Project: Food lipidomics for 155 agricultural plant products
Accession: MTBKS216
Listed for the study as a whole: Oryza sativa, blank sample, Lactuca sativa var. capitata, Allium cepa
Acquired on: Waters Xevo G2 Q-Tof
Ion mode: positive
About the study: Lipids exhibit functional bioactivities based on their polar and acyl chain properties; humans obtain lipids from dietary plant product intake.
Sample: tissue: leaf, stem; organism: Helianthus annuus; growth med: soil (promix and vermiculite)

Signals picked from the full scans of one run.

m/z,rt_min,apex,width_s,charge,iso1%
537.433,8.97,6.0e2,5,-,-
719.671,8.97,5.4e2,2,-,-
169.138,8.97,5.2e2,4,-,-
782.532,8.97,4.7e2,3,-,-
1082.956,8.97,4.2e2,2,-,-
710.467,8.97,4.1e2,4,-,-
966.823,8.97,4.1e2,2,-,-
881.736,8.97,3.5e2,2,-,-
758.573,8.97,5.3e2,2,1,56
392.288,8.97,5.0e2,5,-,-
675.604,8.97,4.2e2,2,-,-
114.092,8.97,3.4e2,2,-,-
893.531,8.98,6.9e2,3,-,-
734.688,8.98,5.8e2,1,1,52
1018.904,8.98,5.2e2,2,-,-
167.035,8.98,4.2e2,5,-,-
955.826,8.98,4.0e2,2,-,-
993.855,8.98,1.3e3,3,-,-
719.460,8.98,5.2e2,2,-,-
170.130,8.99,1.0e3,8,-,-
838.784,8.99,7.4e2,8,1,62
562.540,8.99,5.0e2,5,-,-
395.366,8.99,1.1e3,1,1,24
879.614,8.99,6.7e2,5,-,-
575.498,8.99,6.1e2,3,-,-
781.536,8.99,3.6e2,2,-,-
944.855,9.00,8.0e2,1,-,-
782.558,9.00,3.9e2,1,-,-
831.770,9.00,1.2e3,4,-,-
688.494,9.00,7.8e2,10,-,-
706.654,9.00,5.7e2,4,-,-
713.497,9.00,5.5e2,2,-,-
790.733,9.01,1.3e3,2,-,-
736.752,9.01,5.5e2,6,-,-
697.467,9.01,4.5e2,4,-,-
839.775,9.01,3.2e2,1,-,-
734.677,9.01,9.9e2,3,1,41
791.706,9.01,6.9e2,2,-,-
714.528,9.01,5.5e2,5,-,-
697.480,9.01,5.3e2,3,-,-
327.304,9.01,4.8e2,2,-,-
930.839,9.01,4.5e2,3,-,-
718.654,9.01,4.0e2,2,-,-
170.133,9.02,9.5e2,5,-,-
893.543,9.02,6.7e2,8,1,73
882.625,9.02,4.5e2,4,-,-
781.510,9.02,3.5e2,2,-,-
391.286,9.02,1.1e3,3,-,-
691.500,9.02,6.2e2,2,-,-
207.161,9.02,5.1e2,2,-,-
111.093,9.02,4.6e2,6,-,-
409.385,9.03,9.8e2,4,1,18
1023.911,9.03,7.4e2,2,-,-
941.844,9.03,1.0e3,2,-,-
716.520,9.03,7.8e2,3,-,-
791.746,9.04,1.1e3,4,-,-
147.937,9.04,8.6e2,4,-,-
833.779,9.04,6.2e2,6,-,-
929.823,9.04,4.6e2,5,-,-
795.692,9.04,4.3e2,3,-,-
893.566,9.04,4.3e2,3,-,-
734.660,9.04,5.0e2,2,-,-
941.816,9.05,9.3e2,2,-,-
872.595,9.05,6.7e2,4,-,-
894.556,9.05,4.9e2,4,-,-
981.855,9.05,3.8e2,5,-,-
575.511,9.05,3.6e2,5,-,-
637.666,9.05,3.4e2,2,-,-
395.366,9.05,9.6e2,3,-,-
392.298,9.05,4.4e2,4,-,-
241.202,9.05,4.1e2,3,-,-
139.124,9.05,3.5e2,8,-,-
169.134,9.06,5.8e2,6,-,-
692.516,9.06,5.2e2,3,-,-
905.827,9.06,4.7e2,4,-,-
636.662,9.06,3.4e2,6,-,-
715.510,9.06,6.6e2,4,-,-
778.529,9.06,4.6e2,2,-,-
547.526,9.06,3.5e2,2,-,-
1022.890,9.07,1.6e3,5,-,-
691.511,9.07,6.0e2,4,-,-
970.863,9.07,5.0e2,2,-,-
712.490,9.08,1.1e3,10,-,-
720.658,9.08,5.1e2,2,-,-
994.874,9.08,4.3e2,2,-,-
429.372,9.08,4.3e2,4,-,-
719.455,9.08,4.1e2,7,-,-
171.148,9.08,4.0e2,3,-,-
716.530,9.08,3.9e2,2,-,-
1064.909,9.08,3.7e2,3,-,-
749.778,9.08,3.6e2,2,-,-
916.826,9.08,3.4e2,1,-,-
930.818,9.08,7.1e2,3,-,-
392.289,9.08,3.9e2,6,-,-
673.484,9.08,3.7e2,2,-,-
128.108,9.08,3.4e2,2,-,-
1023.883,9.08,9.0e2,6,1,45
717.527,9.08,4.6e2,3,-,-
707.651,9.08,3.8e2,4,-,-
695.468,9.09,5.8e2,10,1,44
111.087,9.09,5.6e2,2,-,-
930.856,9.09,7.6e2,1,-,-
714.678,9.10,7.2e2,4,1,73
931.848,9.10,6.8e2,5,-,-
660.668,9.10,3.2e2,2,-,-
409.385,9.10,9.6e2,3,-,-
693.628,9.10,7.7e2,2,-,-
1023.895,9.10,6.6e2,2,-,-
894.533,9.11,4.8e2,4,-,-
537.439,9.11,5.7e2,3,-,-
933.787,9.11,4.6e2,3,-,-
890.804,9.11,4.5e2,2,-,-
872.557,9.12,4.3e2,3,-,-
241.205,9.12,4.0e2,5,-,-
780.538,9.12,7.2e2,2,-,-
1058.920,9.12,4.1e2,3,-,-
895.544,9.12,3.8e2,2,-,-
697.475,9.12,3.6e2,2,-,-
129.101,9.12,3.4e2,2,-,-
970.871,9.12,1.6e3,3,-,-
969.855,9.12,9.6e2,3,-,-
872.580,9.12,8.1e2,4,1,36
956.869,9.12,3.8e2,2,-,-
971.838,9.12,3.5e2,1,-,-
904.819,9.13,9.8e2,2,-,-
944.825,9.13,6.3e2,4,-,-
207.162,9.13,3.9e2,1,-,-
718.529,9.13,3.3e2,3,-,-
778.534,9.13,3.5e2,1,-,-
870.814,9.14,4.5e2,2,-,-
890.818,9.14,4.5e2,2,-,-
1033.859,9.14,4.3e2,1,-,-
118.087,9.14,3.7e2,9,-,-
871.550,9.14,6.6e2,2,-,-
971.876,9.15,4.9e2,7,-,-
717.436,9.15,3.7e2,1,-,-
869.800,9.15,5.2e2,4,-,-
719.539,9.15,3.4e2,2,-,-
717.469,9.15,3.3e2,2,-,-
994.853,9.15,4.4e2,1,-,-
954.857,9.15,3.5e2,2,-,-
849.732,9.15,3.3e2,2,-,-
934.814,9.15,3.2e2,2,-,-
930.846,9.16,8.7e2,3,-,-
715.532,9.16,4.0e2,1,-,-
171.154,9.16,3.4e2,2,-,-
1048.926,9.16,3.3e2,3,1,105
780.556,9.16,3.2e2,3,-,-
758.563,9.16,8.4e2,2,-,-
891.831,9.16,3.3e2,2,-,-
169.134,9.17,7.7e2,2,-,-
691.515,9.17,6.0e2,4,-,-
279.155,9.17,4.4e2,3,-,-
169.138,9.17,5.2e2,2,-,-
872.634,9.17,3.2e2,3,-,-
895.550,9.18,3.3e2,3,-,-
147.933,9.18,1.1e3,7,-,-
688.479,9.18,5.0e2,2,-,-
111.095,9.18,4.1e2,4,-,-
149.932,9.19,1.0e3,6,-,-
893.543,9.19,6.7e2,3,-,-
1048.908,9.19,5.8e2,3,-,-
392.272,9.19,4.7e2,2,-,-
979.861,9.19,4.5e2,3,1,46
125.108,9.19,4.5e2,1,-,-
872.547,9.19,4.3e2,2,-,-
710.469,9.19,3.9e2,4,-,-
681.641,9.19,3.7e2,3,-,-
170.130,9.19,1.0e3,12,-,-
383.372,9.19,4.3e2,2,-,-
717.451,9.19,4.0e2,4,-,-
930.797,9.19,7.1e2,3,-,-
907.511,9.19,4.5e2,1,-,-
130.052,9.20,4.4e2,2,-,-
691.491,9.20,5.2e2,2,-,-
680.635,9.20,5.2e2,3,-,-
890.790,9.20,4.3e2,2,-,-
968.852,9.21,6.5e2,6,-,-
537.444,9.21,5.0e2,3,-,-
758.543,9.21,3.3e2,2,-,-
712.500,9.21,8.9e2,3,-,-
1007.875,9.21,6.6e2,3,1,68
1050.920,9.21,5.5e2,2,-,-
1049.872,9.21,4.5e2,2,-,-
673.475,9.21,4.0e2,2,-,-
1023.884,9.21,3.7e2,3,-,-
855.789,9.21,3.3e2,2,-,-
893.537,9.22,9.3e2,2,-,-
854.799,9.22,8.5e2,5,-,-
852.804,9.22,6.2e2,3,-,-
680.621,9.22,6.0e2,2,-,-
954.811,9.22,6.0e2,2,-,-
681.628,9.22,5.3e2,2,-,-
967.859,9.22,1.4e3,2,-,-
719.470,9.22,5.0e2,2,-,-
409.384,9.22,3.7e2,4,-,-
1022.906,9.22,3.3e2,5,-,-
1033.870,9.23,1.6e3,8,-,-
967.847,9.23,1.4e3,4,-,-
848.745,9.23,3.6e2,2,-,-
